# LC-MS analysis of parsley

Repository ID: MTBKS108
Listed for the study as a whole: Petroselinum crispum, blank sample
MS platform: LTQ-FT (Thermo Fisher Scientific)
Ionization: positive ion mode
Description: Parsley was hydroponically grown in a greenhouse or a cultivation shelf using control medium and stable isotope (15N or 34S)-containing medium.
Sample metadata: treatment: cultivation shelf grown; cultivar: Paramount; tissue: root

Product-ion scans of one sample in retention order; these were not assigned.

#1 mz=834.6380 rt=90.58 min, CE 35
intense [> 20 %]	496.4644
moderate [5–20 %]	419.3674

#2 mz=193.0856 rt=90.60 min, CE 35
intense [> 20 %]	164.9832, 163.0979, 135.0719
faint [≤ 5 %]	106.9376

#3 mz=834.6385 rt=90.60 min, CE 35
intense [> 20 %]	496.4481
moderate [5–20 %]	419.3814

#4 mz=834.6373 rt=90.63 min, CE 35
intense [> 20 %]	496.4721
moderate [5–20 %]	419.3559

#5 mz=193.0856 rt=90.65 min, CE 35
intense [> 20 %]	164.9966, 163.0058, 135.0060
moderate [5–20 %]	106.9317
faint [≤ 5 %]	147.9769

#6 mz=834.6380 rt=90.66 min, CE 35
intense [> 20 %]	496.4639
moderate [5–20 %]	419.3857

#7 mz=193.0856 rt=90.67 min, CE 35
intense [> 20 %]	164.9973, 163.0100, 135.0290
moderate [5–20 %]	107.0413
faint [≤ 5 %]	148.0696

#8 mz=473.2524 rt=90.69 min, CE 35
intense [> 20 %]	455.2408, 437.3045, 421.4106, 419.3112, 403.3086, 329.2885
moderate [5–20 %]	454.4507, 420.7931, 409.2020, 401.3952, 393.3759, 391.2719, 311.2161, 301.2258, 193.0967
faint [≤ 5 %]	441.3804, 439.1770, 432.0714, 427.3574, 423.3800, 407.4374, 395.2579, 389.3238, 385.2269, 381.2860, 377.2570, 373.3858, 287.2551, 283.3336, 275.1697, 255.0594, 253.2317, 247.1349, 227.0991, 213.2447, 163.1531

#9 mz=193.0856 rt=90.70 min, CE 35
intense [> 20 %]	165.0041, 163.0162, 135.0202
moderate [5–20 %]	107.0679

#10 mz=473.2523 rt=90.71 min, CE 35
intense [> 20 %]	455.2640, 437.2578, 421.3999, 419.2201, 403.2603, 329.2877
moderate [5–20 %]	454.5233, 441.1657, 420.7323, 409.3388, 401.4533, 393.2933, 391.3969, 311.2169, 301.2350, 193.1811
faint [≤ 5 %]	456.0615, 439.3504, 438.3321, 431.3121, 423.4311, 412.9258, 381.2664, 373.3813, 363.4018, 331.2758, 287.1883, 283.0984, 271.1372, 267.2429, 253.1011, 245.1449, 227.1428, 225.1530, 199.1526, 163.0905

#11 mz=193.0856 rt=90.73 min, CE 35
intense [> 20 %]	164.9692, 163.0209, 135.0027
moderate [5–20 %]	106.9311
faint [≤ 5 %]	147.9967

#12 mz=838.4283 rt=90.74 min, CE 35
intense [> 20 %]	763.6472, 709.4209, 691.4861, 677.5306, 531.4449
moderate [5–20 %]	820.5283, 806.6238, 777.6495, 606.4579, 499.4866, 498.4763
faint [≤ 5 %]	794.6085, 762.9837, 695.3036, 667.5813, 665.5027, 565.5432, 563.4660, 497.4973, 489.4293

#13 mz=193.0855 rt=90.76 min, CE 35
intense [> 20 %]	164.9925, 163.0883, 134.9784
moderate [5–20 %]	106.9533

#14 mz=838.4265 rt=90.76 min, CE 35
intense [> 20 %]	763.5417, 709.5225, 691.5060, 677.4761, 531.5492
moderate [5–20 %]	820.5638, 806.6156, 794.6868, 777.6189
faint [≤ 5 %]	819.8085, 775.5604, 695.5371, 665.6094, 606.3803, 498.7643, 489.2922, 308.2216

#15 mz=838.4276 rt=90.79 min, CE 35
intense [> 20 %]	763.6004, 709.4117, 691.4995, 677.5149, 531.4534
moderate [5–20 %]	820.6314, 806.5059, 794.6277, 777.6673, 499.4364
faint [≤ 5 %]	819.9048, 796.6206, 692.5395, 606.4466, 498.5136, 489.5275, 393.4213

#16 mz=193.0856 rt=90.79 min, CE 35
intense [> 20 %]	165.0025, 162.9825, 135.0776
moderate [5–20 %]	107.0557

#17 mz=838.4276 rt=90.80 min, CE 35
intense [> 20 %]	763.5181, 710.4667, 709.4626, 691.5280, 678.5706, 677.5491, 531.5178
moderate [5–20 %]	820.5569, 806.5093, 764.6056, 692.5709, 532.5173
faint [≤ 5 %]	821.5063, 807.5854, 795.6830, 794.6075, 778.6339, 777.6557, 665.4732, 606.3838, 499.5190, 308.2091

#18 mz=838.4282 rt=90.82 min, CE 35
intense [> 20 %]	763.5117, 709.4265, 691.5060, 677.4978, 531.4832
moderate [5–20 %]	820.6187, 806.4813, 794.5165
faint [≤ 5 %]	819.9770, 777.6714, 692.5128, 606.4958, 499.4623, 489.5516

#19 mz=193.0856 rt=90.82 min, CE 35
intense [> 20 %]	164.9981, 163.0209, 135.0827
moderate [5–20 %]	107.0490
faint [≤ 5 %]	133.0522

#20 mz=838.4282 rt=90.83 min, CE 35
intense [> 20 %]	763.5098, 710.4686, 709.4094, 691.5287, 678.5347, 677.5603, 531.5017
moderate [5–20 %]	820.4951, 777.5836, 764.5420, 692.4969, 532.4400
faint [≤ 5 %]	821.5228, 807.5222, 806.4436, 796.5845, 795.6598, 794.6113, 778.6278, 695.4527, 606.3771, 499.3162, 489.5532, 308.1205

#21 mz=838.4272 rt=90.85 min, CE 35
intense [> 20 %]	763.6935, 709.4205, 691.4404, 677.5017, 531.4543
moderate [5–20 %]	820.5118, 806.6031, 794.5589, 777.5430
faint [≤ 5 %]	763.0485, 665.5720, 606.5322, 565.4899, 499.5100, 489.4050

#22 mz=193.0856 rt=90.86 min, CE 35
intense [> 20 %]	164.9997, 163.0227, 135.0243
moderate [5–20 %]	106.9018

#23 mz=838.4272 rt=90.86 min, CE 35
intense [> 20 %]	763.5092, 710.4305, 709.4386, 691.5118, 678.6119, 677.5373, 531.4667
moderate [5–20 %]	820.5461, 806.4788, 777.6055, 764.5043, 692.5001, 532.4801
faint [≤ 5 %]	821.5092, 796.5377, 795.5653, 794.5128, 778.5969, 665.4336, 606.3710, 499.5193, 489.4370, 308.2068

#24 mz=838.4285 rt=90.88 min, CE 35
intense [> 20 %]	763.5020, 709.4348, 691.4952, 677.5380, 531.5554
moderate [5–20 %]	820.5224, 806.5244, 777.5848
faint [≤ 5 %]	794.6816, 695.3688, 692.5734, 606.4185, 499.4574, 489.5844

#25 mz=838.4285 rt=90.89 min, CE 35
intense [> 20 %]	763.5360, 710.4868, 709.4771, 691.5037, 677.5489, 531.4586
moderate [5–20 %]	820.6256, 764.5381, 692.5161, 678.5656, 532.5014
faint [≤ 5 %]	821.7344, 807.5858, 806.5344, 795.6313, 794.6113, 777.6027, 776.6378, 606.4507, 565.5392, 499.6772, 489.4827

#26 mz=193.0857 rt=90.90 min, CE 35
intense [> 20 %]	165.0087, 163.0165, 135.0278
moderate [5–20 %]	106.9815

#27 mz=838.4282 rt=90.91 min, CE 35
intense [> 20 %]	763.4628, 709.4207, 691.4745, 677.4894, 531.4777
moderate [5–20 %]	820.6047, 806.4902, 794.4202, 777.6293, 606.4156
faint [≤ 5 %]	819.8889, 776.8516, 695.4151, 665.5432, 499.6756, 489.5037

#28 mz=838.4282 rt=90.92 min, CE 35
intense [> 20 %]	763.5626, 710.5246, 709.4496, 691.4995, 678.5579, 677.5469, 531.4603
moderate [5–20 %]	821.5204, 820.5571, 794.5767, 777.6634, 764.5853, 692.4413, 532.5712
faint [≤ 5 %]	807.5411, 806.5482, 795.4623, 778.6724, 776.8257, 665.4704, 606.4465, 565.5700, 517.3549, 499.4893, 489.5316

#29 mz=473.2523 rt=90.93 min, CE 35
intense [> 20 %]	455.2362, 437.2635, 421.3970, 419.3303, 403.3689, 329.2543
moderate [5–20 %]	454.5372, 420.7334, 409.3523, 393.3183, 391.2661, 311.2655, 301.3086, 193.1466
faint [≤ 5 %]	439.3457, 438.3713, 431.0647, 427.3579, 426.3276, 407.3427, 401.4076, 381.2809, 377.3143, 373.3503, 341.3018, 285.3065, 283.3047, 278.9453, 271.1471, 253.1858, 245.1266, 227.1787, 217.0939, 210.9250, 163.1031

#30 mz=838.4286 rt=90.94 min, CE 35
intense [> 20 %]	763.5676, 709.4293, 691.4886, 677.5219, 531.4947
moderate [5–20 %]	820.3961, 777.6335, 499.3889
faint [≤ 5 %]	806.5933, 794.5714, 775.4190, 667.4413, 665.5137, 606.3532, 565.4869, 489.5826

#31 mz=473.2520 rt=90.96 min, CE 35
intense [> 20 %]	455.1366, 437.2674, 421.4258, 403.2749, 329.2503
moderate [5–20 %]	420.8115, 419.3255, 409.3625, 393.3555, 391.3043, 373.3061, 311.2789, 301.2169, 193.2008, 163.1368
faint [≤ 5 %]	456.2409, 427.4640, 423.3838, 415.4099, 407.3262, 401.3427, 381.4084, 375.2368, 363.3264, 341.3454, 315.1946, 289.2292, 287.2531, 283.2881, 279.1657, 273.3023, 253.2094, 245.1608, 227.1311, 225.0789, 217.2004

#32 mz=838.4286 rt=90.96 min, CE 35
intense [> 20 %]	763.5041, 710.4658, 709.4333, 691.4795, 678.5952, 677.5574, 531.4507
moderate [5–20 %]	820.4845, 794.5425, 764.5923, 692.4750, 532.4875
faint [≤ 5 %]	821.5448, 807.4708, 806.4951, 795.5672, 777.6257, 607.3843, 606.3771, 565.5992, 517.3962, 499.4694, 489.5731

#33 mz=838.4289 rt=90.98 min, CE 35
intense [> 20 %]	763.4791, 709.4785, 691.4648, 677.5355, 531.5603
moderate [5–20 %]	820.5768, 806.6241
faint [≤ 5 %]	819.4601, 796.5707, 794.6151, 777.5732, 695.4921, 692.5219, 665.6695, 606.5273, 565.4982, 530.9129, 498.9489, 489.5219, 393.1796

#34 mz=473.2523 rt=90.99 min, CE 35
intense [> 20 %]	455.2784, 437.2467, 421.1591, 403.3220, 329.2665
moderate [5–20 %]	454.4834, 427.3553, 419.4321, 409.3223, 393.3198, 391.2966, 311.3021, 301.2925, 193.1312
faint [≤ 5 %]	441.3968, 439.3298, 438.1398, 413.2871, 407.2151, 401.2677, 381.3823, 375.3753, 373.3718, 359.2315, 331.3046, 315.3387, 287.2414, 283.3378, 279.1332, 253.0760, 245.2389, 227.2104, 211.0845, 199.1169, 173.1874, 163.0876

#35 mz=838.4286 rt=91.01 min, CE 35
intense [> 20 %]	763.5123, 709.4515, 691.4660, 677.5119, 531.5256
moderate [5–20 %]	820.6105, 794.4388, 777.5729, 499.4735
faint [≤ 5 %]	819.8714, 806.5557, 775.3675, 735.7899, 692.4522, 606.3469, 565.5588, 533.5296, 489.6959, 489.0936, 471.4771, 308.1375

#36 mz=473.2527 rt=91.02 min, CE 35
intense [> 20 %]	455.3140, 437.3519, 421.2243, 419.3087, 403.3595, 329.2214
moderate [5–20 %]	454.6512, 393.3849, 391.3065, 381.3884, 311.2163, 301.2458, 193.2086
faint [≤ 5 %]	456.1423, 445.2825, 441.2725, 427.4655, 415.4170, 413.3198, 409.3083, 401.4101, 375.2888, 373.3306, 363.2672, 325.2723, 287.3350, 283.1533, 279.1461, 273.3126, 271.2626, 255.1422, 253.2451, 227.1707, 225.2409, 199.2112, 163.0697

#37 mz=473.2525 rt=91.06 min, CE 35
intense [> 20 %]	455.2266, 437.2625, 421.4258, 419.3710, 403.2958, 329.2582
moderate [5–20 %]	454.3326, 427.2806, 420.7729, 409.3770, 401.3446, 393.4167, 391.2967, 381.2729, 373.4034, 311.1687, 301.2317, 283.1427, 278.9548, 271.0709, 193.1504
faint [≤ 5 %]	429.3399, 423.2588, 415.3806, 385.3216, 377.3347, 363.3611, 349.3453, 299.0612, 287.2230, 253.0695, 243.1947, 227.1792, 213.2609, 199.2173, 163.1243

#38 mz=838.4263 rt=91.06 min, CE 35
intense [> 20 %]	763.5958, 709.4100, 691.4927, 677.4796, 531.5406
moderate [5–20 %]	820.5884, 819.7515, 806.4190, 777.7003, 606.2752, 499.6994
faint [≤ 5 %]	794.6093, 649.5074, 565.6034, 517.4020, 498.4467, 497.4843, 489.5171, 393.3389

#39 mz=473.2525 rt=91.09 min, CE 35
intense [> 20 %]	455.1553, 437.2992, 421.4264, 419.4365, 403.3002, 329.2543
moderate [5–20 %]	441.3291, 431.9617, 427.2901, 420.8081, 401.2527, 393.3093, 391.3412, 311.2975, 301.2495, 283.1927, 279.0825, 271.1934, 227.1749, 199.2148, 193.1536
faint [≤ 5 %]	456.2841, 439.4322, 438.3176, 429.2461, 410.4225, 409.3563, 407.2898, 381.3332, 373.1523, 349.3989, 340.9218, 327.3377, 287.2080, 253.2320, 163.1944

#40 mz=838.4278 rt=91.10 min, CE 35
intense [> 20 %]	763.6089, 709.5013, 691.4861, 677.5704, 531.5380
moderate [5–20 %]	820.6818, 819.7576, 806.6129, 777.6407, 489.5630
faint [≤ 5 %]	802.1857, 796.5899, 794.6790, 692.4283, 667.3284, 653.4253, 606.4450, 589.3946, 565.6052, 499.5363, 498.4539
